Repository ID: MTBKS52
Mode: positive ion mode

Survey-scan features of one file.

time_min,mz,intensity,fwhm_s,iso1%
17.88,241.891,2.7e2,6,-
17.89,172.965,2.3e2,3,-
17.91,131.936,1.6e2,4,-
17.92,186.963,1.6e2,6,-
17.92,275.887,1.4e2,4,-
17.93,182.988,3.4e2,12,-
17.93,110.019,3.1e2,15,-
17.93,258.891,2.5e2,7,-
17.94,141.960,9.1e2,30,10
17.94,154.994,2.9e2,16,-
17.94,246.869,1.6e2,6,-
17.94,287.898,1.5e2,6,-
17.94,111.978,1.4e2,19,-
17.97,130.970,2.7e2,20,-
17.98,234.955,1.7e2,11,-
17.99,113.963,7.8e2,27,-
17.99,193.929,1.5e2,10,-
18.00,334.875,1.3e2,5,-
18.10,258.891,1.4e2,6,-
18.10,246.873,1.3e2,9,-
